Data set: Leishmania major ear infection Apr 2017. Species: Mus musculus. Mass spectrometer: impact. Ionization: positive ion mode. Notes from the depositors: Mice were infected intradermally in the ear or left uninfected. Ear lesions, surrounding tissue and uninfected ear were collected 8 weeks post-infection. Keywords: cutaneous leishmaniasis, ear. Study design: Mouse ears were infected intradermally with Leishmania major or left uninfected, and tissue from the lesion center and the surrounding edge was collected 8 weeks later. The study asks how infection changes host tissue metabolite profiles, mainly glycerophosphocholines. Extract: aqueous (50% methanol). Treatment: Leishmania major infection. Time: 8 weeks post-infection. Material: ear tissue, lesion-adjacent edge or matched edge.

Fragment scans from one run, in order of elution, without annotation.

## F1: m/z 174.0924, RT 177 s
77.0063/13.7
79.0038/17.5
79.0288/6.2
86.0118/8.5
92.9061/5.7
95.0164/100.0
96.0199/6.2
99.0093/3.5
100.0365/7.0
108.9903/3.5
114.9754/6.2
116.0652/4.5
122.0218/27.8
123.0270/5.2
128.9324/4.5
129.0751/6.5
132.0080/5.5
141.0136/4.3
145.0538/5.7
145.1086/5.7
147.0394/5.5
147.0629/6.5
150.0154/7.8
152.9974/5.7
157.0732/5.5

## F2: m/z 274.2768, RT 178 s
74.9363/6.0
80.0723/7.5
88.0826/12.9
91.0511/4.6
97.0079/7.3
98.9923/5.4
104.1111/4.8
105.0799/5.0
106.0908/10.8
122.0776/5.6
124.0922/6.9
125.0068/6.0
128.9909/5.4
129.0695/5.2
133.9890/6.2
147.0513/7.1
157.0073/5.0
158.0118/4.8
169.0214/5.4
169.0405/5.8
172.9508/5.2
181.0029/6.9
184.0813/4.6
190.0437/6.2
190.9761/5.6
198.1114/5.4
198.9641/5.8
205.0780/6.0
216.9387/8.8
224.9009/6.2
229.0493/5.4
230.2532/6.7
234.9534/32.1
238.0323/8.1
256.2659/32.7
274.2761/100.0

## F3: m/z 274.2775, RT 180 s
82.0821/5.5
88.0812/12.5
93.0631/6.5
102.9753/7.0
109.0989/5.2
115.9675/6.8
123.0616/6.5
127.0282/8.5
134.9470/6.0
136.9382/6.8
139.0096/9.7
147.0000/6.2
147.0393/8.5
151.0492/6.0
152.9960/7.0
154.9460/9.0
166.9922/5.7
168.9599/5.7
169.0320/7.8
173.0145/15.5
191.0458/10.7
198.9240/6.8
201.0976/10.2
212.2433/9.5
215.0651/6.0
217.0769/6.0
221.9480/6.0
230.2508/16.0
234.9595/14.2
245.9030/5.7
247.9529/6.5
252.9597/5.5
256.2648/6.2
256.2783/7.5
269.1255/8.0
274.2755/100.0

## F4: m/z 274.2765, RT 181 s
79.0643/14.3
81.0780/15.2
84.9677/9.8
88.0829/33.5
105.0518/19.2
105.0805/12.5
110.0809/8.9
114.9982/9.4
119.0871/11.2
122.9996/13.0
124.9694/10.3
126.0745/10.7
131.0035/16.1
135.0087/13.4
138.9968/12.5
143.0162/10.3
152.0324/10.3
155.0011/9.4
170.9831/11.6
172.0703/14.7
184.0356/12.1
184.9318/12.5
201.0545/14.3
216.9407/9.8
216.9612/12.5
221.0508/10.3
225.0463/11.6
225.9894/13.8
228.2014/10.7
234.9539/48.7
235.0985/13.4
256.2717/19.6
261.0759/15.2
266.9630/10.3
269.1498/12.1
274.2794/100.0

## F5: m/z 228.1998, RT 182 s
77.0123/11.4
79.0601/45.5
81.0769/44.1
83.0940/23.2
88.0815/15.0
91.0585/9.1
95.0922/100.0
96.9783/13.6
98.9812/16.8
100.9955/9.5
107.0914/9.5
108.0972/10.0
109.1088/27.3
114.9757/9.1
115.9853/9.5
117.9819/9.1
118.9524/18.2
123.1278/10.5
124.1343/19.1
125.9435/14.6
134.0121/11.8
134.9455/10.9
134.9811/10.0
136.9614/14.1
149.1382/10.0
150.1434/11.8
167.0065/14.1
168.9623/12.7
174.0740/11.8
175.1535/9.1
177.1342/10.9
182.1845/14.1
185.0535/10.0
188.0966/11.4
193.1725/9.1
209.0290/11.4

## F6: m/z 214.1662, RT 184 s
77.0119/4.5
79.0289/100.0
80.0325/6.7
84.0892/7.9
84.9672/38.0
91.0634/12.7
93.0464/5.7
93.0780/5.5
94.0456/6.0
95.0201/18.2
102.0084/8.6
105.0274/9.1
109.0506/5.7
110.0802/6.0
111.0549/7.2
111.1262/6.2
113.0866/6.2
115.0161/7.9
115.0614/4.3
117.0780/14.1
125.0713/8.4
133.0914/4.5
137.0336/5.3
142.0195/5.3
145.1107/5.0
155.1269/11.5
173.0341/4.3
173.1383/12.4
174.9897/6.0
176.0960/6.9
186.9944/5.3
188.0356/5.7
191.1490/9.3
192.9249/6.7
194.9426/5.7
196.0955/5.0

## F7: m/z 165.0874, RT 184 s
74.9783/8.3
79.0287/8.9
81.0409/11.3
82.0742/7.4
83.0753/8.3
84.0870/5.9
84.9672/100.0
86.0100/3.3
87.0079/9.5
91.0660/5.9
95.0157/40.9
101.0414/11.3
102.0227/9.5
102.9779/30.3
103.0145/8.0
103.0671/12.2
104.0561/10.4
105.0415/7.1
109.0268/7.1
116.0055/8.0
118.9528/4.7
118.9934/3.6
120.0870/8.0
123.0503/10.1
124.0942/8.0
132.9738/9.8
133.0033/7.1
133.0710/7.1
139.1280/8.0
142.9902/7.4
144.0031/5.9
151.0813/10.1

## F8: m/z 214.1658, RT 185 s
75.0336/18.6
77.0135/39.9
79.0294/100.0
80.0282/14.0
81.0396/11.6
84.9692/47.3
85.0548/21.3
88.9571/6.4
93.0437/25.6
95.0896/6.1
97.0243/11.0
101.0470/6.1
106.0511/9.8
107.0044/7.3
112.9974/8.2
115.0057/8.5
115.0622/13.7
117.0609/5.8
117.0797/16.2
123.1192/8.2
129.0213/8.5
144.0686/5.8
147.0889/7.6
151.1570/6.4
154.9901/6.1
155.9578/7.3
157.1268/6.1
161.1067/9.1
162.0151/7.3
169.9380/5.8
172.0257/10.1
173.1416/12.5
178.9846/8.2
182.9671/6.7
191.1541/19.2
194.9514/6.7

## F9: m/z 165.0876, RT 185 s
77.0492/5.9
77.9469/5.4
81.0641/6.4
81.0746/6.6
84.9652/100.0
86.0108/17.2
91.0619/5.9
95.0156/45.2
96.0867/4.2
100.0298/9.3
102.9765/28.7
103.0100/7.1
111.1238/6.4
116.9565/7.4
116.9734/5.9
120.9888/11.3
121.0905/10.3
123.0384/5.4
123.0729/5.4
124.0907/4.4
125.9921/5.2
132.9662/8.4
133.9839/13.8
134.9828/7.4
136.0629/3.7
138.9965/6.1
142.0718/4.2
148.1159/5.4
151.0802/7.4
152.9928/9.8
159.0402/5.4

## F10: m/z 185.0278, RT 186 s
77.0150/10.5
78.0421/8.6
79.0290/8.3
84.9654/9.0
91.0579/8.3
95.9582/7.1
102.9841/21.8
113.9691/11.7
116.9770/100.0
118.0105/7.1
118.9769/10.9
120.0555/9.4
120.9580/12.0
121.9416/6.8
124.0532/12.8
128.9656/7.9
130.0085/12.8
135.0143/8.6
136.9564/10.2
142.9493/9.8
142.9895/9.4
143.0513/9.4
147.0373/9.0
152.9587/10.9
160.0095/6.4
161.9471/9.0
164.0636/6.4
171.0058/7.9
172.1025/12.0
174.9746/7.5
174.9904/11.7

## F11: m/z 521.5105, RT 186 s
76.0432/11.7
79.0632/10.2
83.0905/9.9
86.1007/16.2
88.0462/81.1
91.0615/28.2
93.0791/22.2
95.0931/31.2
97.0711/20.1
98.9918/100.0
104.1102/19.8
109.1061/13.8
125.0011/16.8
127.1427/11.1
154.9419/9.9
155.0154/48.7
167.1589/12.0
184.0787/37.8
190.9671/9.9
236.9732/11.7
245.2316/10.5
245.9344/14.4
247.0752/12.9
247.9382/10.8
250.9178/16.8
256.9643/14.7
274.9742/12.6
319.8609/12.9
321.9349/11.4
326.8757/10.2
337.2470/12.0
337.2730/36.3
338.2774/18.0
339.2911/30.6
351.2793/12.3
447.1239/10.8

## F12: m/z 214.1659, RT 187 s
75.0330/13.8
77.0139/16.4
79.0011/5.6
79.0280/100.0
79.0997/4.9
80.0298/9.1
81.0242/12.2
82.0813/7.3
84.9679/28.4
91.0613/5.1
93.0438/12.2
95.0225/5.8
103.9650/5.3
105.0458/5.3
109.0571/7.1
109.1097/6.0
110.0718/16.2
117.0837/5.6
118.0782/5.6
121.1037/4.2
127.1032/6.7
129.0763/5.3
130.9879/7.1
132.0931/6.2
140.9811/7.8
143.0919/5.6
148.0907/6.0
154.0501/4.9
179.1085/8.7
185.1051/6.0
187.0303/5.8
191.1534/8.2
192.1143/5.8
198.0751/4.7
209.1608/5.3
211.0482/5.1

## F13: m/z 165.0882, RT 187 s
77.0107/14.2
84.9671/100.0
85.9995/8.5
86.9953/10.1
93.0199/7.3
95.0160/22.5
95.0916/7.6
96.0579/7.0
102.9736/22.5
103.0128/8.9
104.0569/9.8
114.9598/9.5
116.9784/10.1
120.9843/5.7
123.0497/10.1
133.0137/6.3
133.9854/10.4
135.0188/5.1
136.9818/10.1
139.0362/13.9
139.9790/7.0
142.0434/6.3
142.0690/6.6
144.0669/7.9
159.0250/7.0

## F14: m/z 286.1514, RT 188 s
77.9192/11.2
81.0754/10.4
83.0924/9.4
86.1047/9.6
88.9986/9.1
91.0613/10.2
92.0554/12.5
93.0790/16.9
95.0909/21.1
96.0658/8.3
100.0331/7.8
110.0650/8.6
122.0653/7.3
124.8961/8.1
124.9885/7.6
126.0430/19.3
133.0767/14.6
139.0367/7.6
154.9495/12.2
179.0390/7.6
182.1429/8.1
184.0423/8.3
184.0767/18.0
190.9717/10.4
198.0996/7.6
209.0745/7.3
212.9512/7.3
231.0696/7.8
238.2541/27.6
239.1954/8.3
243.0652/8.3
250.2551/19.8
254.1225/8.6
263.9095/9.9
268.2652/100.0
269.2696/20.1

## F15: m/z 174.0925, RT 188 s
77.0054/6.8
79.0053/15.5
86.0109/32.5
92.0624/7.6
95.0148/100.0
95.0957/4.8
98.0541/5.9
98.9940/6.2
99.0078/5.4
102.0225/7.3
105.0760/8.5
106.0808/7.1
109.0334/12.4
113.9700/7.6
116.9652/7.9
117.9747/5.4
118.9550/6.5
118.9724/5.1
122.0228/14.4
123.0308/6.2
124.0627/9.3
127.0005/6.5
127.0198/5.6
131.9537/5.6
132.9703/7.1
138.0771/10.2
139.1240/7.1
141.0522/4.8
144.9874/15.5
150.9775/11.3
151.0762/24.3
152.9953/23.4
165.0999/7.3
166.0086/6.2
168.9904/6.2
171.0034/15.8

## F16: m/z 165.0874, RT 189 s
79.0274/6.2
79.0644/9.4
84.9678/100.0
86.0113/25.5
93.0479/5.3
93.0769/6.2
95.0171/26.4
101.0251/6.5
102.0521/6.5
102.9749/26.1
106.0408/7.3
109.0462/5.9
112.8481/5.6
113.1183/4.1
113.9680/5.6
114.1137/5.9
117.9952/5.3
118.9520/8.2
120.0857/7.9
120.9854/8.5
123.0480/10.6
124.0521/10.6
125.9907/5.9
132.9623/9.1
134.9408/7.6
137.1022/3.5
138.0312/8.2
142.0732/7.0
145.9392/4.7
146.0598/5.6
151.0788/7.6

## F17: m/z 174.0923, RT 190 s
77.0062/31.5
79.0023/7.0
84.0144/8.2
86.0099/7.3
88.0184/5.5
88.0859/6.4
94.0059/9.6
95.0157/100.0
95.0534/8.7
97.0743/8.2
99.0114/28.9
100.9785/11.4
104.0232/9.3
114.0465/6.4
114.0995/5.5
125.9907/7.0
126.1347/12.2
131.0542/7.0
133.0098/7.6
136.9818/6.7
138.9919/6.1
141.0032/7.0
142.0238/8.2
142.0703/7.6
142.9883/9.0
146.0137/9.6
150.9826/7.3
151.0798/16.3
152.9919/13.7
159.0181/10.5
162.0448/6.4
164.9659/10.2
166.0078/6.7
166.9909/9.3
167.9949/10.2
169.9956/8.5

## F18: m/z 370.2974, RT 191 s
77.0466/3.5
81.0398/4.3
83.0583/5.2
84.0888/4.3
85.0358/100.0
86.0398/16.5
96.0927/3.4
99.0666/3.3
102.9826/4.3
105.9582/4.1
106.0799/3.1
114.9608/4.3
116.0583/3.3
121.1074/4.9
135.1211/7.7
144.1060/7.1
164.9663/4.8
172.0332/3.8
172.9517/4.7
189.0124/4.3
197.1343/3.5
209.1937/5.6
210.9675/3.5
212.9694/6.8
216.9826/9.0
232.9770/5.2
235.9618/3.3
239.9929/3.8
252.9666/4.5
263.9132/3.1
265.1192/3.1
299.1312/3.3
310.2765/3.6
328.8491/3.7
332.1308/3.9
370.2941/28.5

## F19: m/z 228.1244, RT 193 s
140.0430/7.9
158.0537/22.1
176.0640/41.8
177.0682/5.4
180.0262/4.2
185.0924/5.8
192.0943/20.1
194.0752/62.5
195.0875/7.0
199.0417/5.3
199.0650/4.2
200.0623/4.9
209.1026/12.6
217.0532/13.2
217.0781/6.3
217.1188/100.0
218.0739/17.9
223.0637/6.7
226.1241/17.5

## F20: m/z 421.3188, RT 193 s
125.0776/6.5
126.0595/3.7
208.1448/4.6
209.1328/12.2
218.1320/7.2
275.1783/8.6
292.2066/10.4
293.1887/3.4
302.1902/12.1
376.2621/100.0
377.2646/21.6
394.2738/9.9
421.3200/4.3

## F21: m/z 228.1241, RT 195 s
118.9735/7.0
140.0434/8.5
158.0535/13.7
176.0633/52.4
182.0585/5.3
192.0949/14.5
194.0738/72.3
195.0898/8.4
197.1038/9.3
199.0449/9.2
200.0670/7.1
202.0930/9.1
209.1020/8.1
212.0818/9.5
217.0510/15.8
217.0750/5.1
217.1182/100.0
218.0746/23.5
226.0242/8.2
226.1226/15.5

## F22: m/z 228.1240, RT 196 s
79.0639/5.1
95.0923/5.1
118.9732/8.0
140.0419/5.7
157.9070/4.9
158.0542/18.8
176.0646/49.4
191.0126/6.0
192.0955/6.4
194.0738/59.3
196.0823/6.0
198.0330/6.3
200.0639/6.1
201.0958/6.5
202.0907/6.1
209.1060/11.1
216.7951/5.1
217.0523/9.5
217.1178/100.0
218.0688/9.8
218.1079/5.1
219.1150/7.6
226.0186/5.0

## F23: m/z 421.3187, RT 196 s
125.0764/8.0
126.0611/4.1
208.1475/6.3
209.1307/16.8
218.1310/7.5
275.1764/10.9
292.2040/17.2
293.1902/8.6
302.1906/14.3
376.2620/100.0
377.2639/21.1
394.2749/6.9
421.3201/4.3

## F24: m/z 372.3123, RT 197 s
84.0880/5.0
85.0356/100.0
86.0383/4.0
103.0500/3.5
108.0516/5.1
119.0919/3.6
124.0911/12.1
125.0755/13.4
126.0606/4.7
144.1088/3.5
208.1501/17.0
209.1292/13.8
211.2096/3.2
218.1333/10.0
260.1544/7.5
275.1780/9.7
292.2034/10.5
293.1857/5.5
302.1889/16.2
313.2428/7.0
372.3133/30.2

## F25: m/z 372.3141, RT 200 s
79.0639/15.6
85.0363/100.0
85.1023/8.0
86.0395/13.8
108.0482/6.5
110.0754/7.1
119.1001/8.0
124.0924/14.0
125.0767/10.6
126.0591/11.2
130.1026/11.7
136.9368/10.8
144.1084/17.9
168.9728/7.3
175.0679/9.7
186.9756/6.9
187.0787/6.5
190.9697/9.3
194.0604/6.9
208.1476/9.7
209.1346/23.1
210.9072/6.5
218.1246/8.0
259.1849/9.3
260.1530/8.9
265.0972/8.6
268.2566/6.5
275.1791/13.8
282.2911/7.6
292.2079/21.2
293.1815/7.3
302.1876/10.8
334.8710/7.1
357.6759/7.3
363.9036/6.7
372.3168/19.7

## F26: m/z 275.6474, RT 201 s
79.0612/35.9
81.0773/100.0
83.0931/38.7
84.9661/16.4
86.0687/14.3
86.1068/29.3
91.0603/27.2
93.0763/43.2
95.0561/9.8
95.0925/20.6
98.9891/10.5
102.0965/9.1
104.1132/10.1
105.0511/15.3
109.1063/20.9
111.0849/10.5
121.1079/18.5
131.0888/10.1
134.9961/10.1
135.0836/11.5
145.0284/9.4
151.1034/9.8
153.1248/10.5
154.9471/15.7
159.1176/12.2
165.0138/12.2
175.9202/10.5
179.9340/14.3
184.0783/19.2
186.9332/13.9
190.9722/15.7
195.9536/9.4
213.9308/12.2
234.9515/18.1
236.9514/13.9
241.9602/11.5

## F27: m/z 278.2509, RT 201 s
79.0611/34.5
81.0784/100.0
86.1033/10.6
93.0778/23.5
95.0921/59.7
98.1060/4.9
105.0498/12.6
105.0771/11.4
109.0711/5.5
109.1089/25.5
117.0774/10.0
121.1073/12.2
125.0060/7.7
129.0760/12.3
131.0901/8.0
133.0698/7.1
135.1214/5.7
136.9383/16.8
144.0432/6.8
145.1035/5.8
147.1223/7.5
149.0305/5.1
154.9463/30.3
167.0458/5.4
172.9584/13.4
173.0336/6.5
184.0813/10.8
190.9640/34.0
203.9404/8.8
205.0452/5.5
210.9756/7.8
213.9291/5.7
219.9335/8.5
228.9784/4.8
240.1166/10.0
243.2149/10.3

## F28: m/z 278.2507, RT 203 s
79.0614/45.8
81.0770/86.1
82.0826/14.8
86.1033/23.2
88.0479/12.7
91.0598/8.6
92.0638/9.5
93.0779/31.9
94.0786/8.8
95.0934/100.0
104.1140/16.7
105.0760/17.4
106.0560/7.4
107.0925/15.3
109.0694/7.6
117.0733/7.0
119.0889/7.2
123.1227/12.9
125.0050/37.7
135.1227/12.3
136.9335/8.6
151.1506/7.0
154.9471/49.8
155.0678/6.3
172.9553/28.9
181.0302/8.3
184.0789/9.0
190.9663/19.9
192.9641/8.5
201.9209/13.6
202.1716/6.7
210.9283/7.0
210.9708/9.0
231.0013/8.6
240.1027/9.7
248.9414/6.7

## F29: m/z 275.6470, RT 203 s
79.0616/23.1
81.0773/100.0
86.1010/8.1
91.0598/22.6
93.0629/8.3
93.0788/18.2
95.0565/17.7
95.0912/24.7
97.1079/7.8
102.9324/7.8
105.0782/18.2
107.0540/7.5
117.0803/9.4
125.0091/7.8
131.0060/12.5
135.0997/7.8
136.9374/11.2
145.1059/19.5
149.1382/11.4
154.9053/17.9
154.9422/9.4
164.9951/8.1
172.9555/23.6
184.0422/7.3
184.0855/17.1
191.1394/7.8
195.9425/8.3
208.9871/10.1
214.0085/7.8
228.9996/8.6
234.9572/14.0
236.9479/7.5
243.2172/13.2
248.9530/9.9
250.0692/8.3
261.2182/19.7

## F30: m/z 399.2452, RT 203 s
79.0623/3.6
85.0355/100.0
86.0410/4.5
144.1081/5.8
399.2449/42.9

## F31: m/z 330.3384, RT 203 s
79.0602/7.1
81.0772/5.1
88.0817/4.1
91.0577/4.0
92.0662/7.3
94.0815/3.4
106.0927/6.0
110.9817/2.9
116.9934/3.6
118.9272/5.1
132.9975/3.2
135.1218/5.3
136.9348/10.6
142.9664/3.2
154.9452/7.4
165.9776/3.5
172.9554/19.3
190.9681/23.7
192.9626/6.9
211.0134/3.8
217.0167/3.3
218.0121/2.9
219.0417/2.9
228.9313/4.4
228.9782/8.8
229.1067/3.0
256.9184/2.9
264.8458/2.9
277.9144/3.7
286.3166/5.4
288.8990/3.4
301.8778/3.2
307.7890/4.8
312.3246/8.1
316.9871/3.2
330.3387/100.0

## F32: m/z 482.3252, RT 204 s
79.0644/4.3
81.0767/3.3
82.0787/3.6
86.1034/70.4
95.0918/5.9
98.9909/15.8
104.1133/52.7
109.1062/3.8
125.0054/56.9
126.0112/3.6
143.0181/5.3
184.0782/100.0
185.0802/7.9
299.2589/5.0
338.2781/3.3
482.3262/13.2

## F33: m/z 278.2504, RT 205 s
79.0623/38.3
81.0777/71.1
86.1045/49.3
93.0767/13.9
95.0914/19.9
98.9889/13.3
104.1134/77.0
105.1139/8.4
107.0928/10.4
109.1084/13.2
112.9971/23.9
118.9281/23.8
120.9421/10.1
125.0053/40.5
131.0087/15.4
131.0913/14.8
136.9365/41.9
137.0085/9.2
139.0363/12.2
149.0175/16.4
154.9473/59.4
162.9501/10.6
172.9570/100.0
180.9595/12.0
181.9749/8.5
184.0770/73.3
190.9671/67.6
198.9722/24.8
208.9793/8.5
210.9740/12.8
216.9838/19.5
217.9887/13.6
228.9832/11.7
234.9892/9.5
241.1093/9.7
258.0454/14.4

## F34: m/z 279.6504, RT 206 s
79.0614/29.9
81.0771/46.1
83.0916/7.0
86.0674/4.1
86.1038/57.0
91.0617/10.7
93.0763/13.2
95.0919/23.1
98.9900/20.3
104.1132/96.9
107.0924/5.2
109.1068/8.9
112.9985/19.6
118.9256/11.6
125.0070/37.7
128.9939/5.2
131.0062/12.3
136.9372/42.5
139.0369/8.4
147.0015/9.9
149.0173/15.0
154.9456/50.5
155.0424/4.3
162.9497/9.4
167.0266/9.8
172.9574/63.6
180.9617/17.1
184.0773/77.8
190.9666/100.0
198.9713/26.6
208.9752/13.9
210.9710/6.9
216.9804/39.0
228.9849/13.7
234.9962/7.3
240.1008/11.9

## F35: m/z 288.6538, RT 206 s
81.0770/34.1
83.0924/12.1
86.1031/85.8
91.0612/32.1
98.9905/16.9
102.1003/22.8
104.1129/54.2
105.9661/13.5
118.9243/13.5
125.0031/21.0
131.0058/19.7
136.9367/36.5
139.0362/12.1
140.9911/15.5
149.0185/13.8
154.9434/47.9
157.0177/18.3
161.0160/12.1
161.0855/13.5
165.0136/12.8
172.9571/35.9
180.9613/17.6
184.0782/100.0
188.9313/17.2
190.9662/76.9
196.0238/12.1
198.9387/23.8
199.9442/15.9
212.9750/14.1
214.9460/20.0
216.9823/41.0
226.9573/12.4
228.9791/19.0
230.9358/12.1
276.0053/14.5
284.1606/14.5

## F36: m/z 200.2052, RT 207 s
79.0651/5.2
84.0832/3.2
84.9665/3.6
88.0825/13.5
89.9479/3.5
90.9556/1.9
100.0385/3.4
100.1173/2.3
101.0283/2.1
102.0967/6.0
116.0825/2.3
116.1117/8.2
130.1272/2.0
142.0209/1.8
148.0724/2.1
151.0066/2.1
155.9603/2.2
156.0845/3.5
158.0091/2.8
158.1543/2.5
160.1262/2.0
165.0901/10.9
176.9791/4.6
177.0945/2.2
186.0949/3.4
188.9801/2.8
194.9959/6.9
198.2071/2.4
200.2052/100.0

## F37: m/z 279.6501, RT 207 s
79.0609/14.2
81.0774/53.1
83.0926/18.0
86.1043/67.1
91.0607/8.1
93.0752/9.0
95.0551/8.5
95.0927/33.0
98.9915/13.0
104.1132/86.2
105.0575/9.1
105.0774/8.2
112.9982/31.1
118.9264/53.9
119.0919/8.6
119.9359/8.5
125.0063/69.0
126.0097/10.2
128.9911/7.9
136.9361/57.8
139.0376/9.7
149.0149/16.6
154.9463/51.1
172.9574/88.3
181.0294/9.0
184.0793/100.0
185.0821/11.9
188.9289/8.9
190.9675/85.5
192.9169/18.8
192.9696/9.8
198.9697/25.8
210.9700/10.1
216.9822/33.0
217.9890/11.9
228.9863/18.9

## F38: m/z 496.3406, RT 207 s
86.1038/41.6
98.9910/6.2
104.1132/6.0
125.0059/47.3
184.0779/100.0
185.0817/6.6

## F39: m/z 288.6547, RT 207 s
75.0305/11.1
81.0782/13.4
86.1040/100.0
98.9908/29.0
102.0953/11.6
102.9322/17.0
104.1142/38.9
113.0010/14.2
118.9254/13.6
125.0052/67.3
131.0083/16.2
134.9979/11.9
136.9368/61.4
143.0705/11.6
154.9476/96.6
157.0018/14.2
158.0457/21.3
162.9495/13.6
169.0166/13.1
172.9560/90.6
180.9607/12.2
184.0784/95.5
190.9697/67.9
192.9586/11.9
198.9320/12.5
198.9716/31.2
199.9461/20.2
214.9404/16.2
216.9820/30.7
217.9925/13.6
220.9814/11.1
228.9776/33.0
234.9545/12.8
240.1056/22.7
244.9490/11.4
258.0060/11.9

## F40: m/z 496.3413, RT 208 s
86.1037/50.6
87.1070/3.2
98.9904/8.1
104.1138/15.3
125.0055/49.9
184.0777/100.0
185.0817/5.9
496.3417/3.1
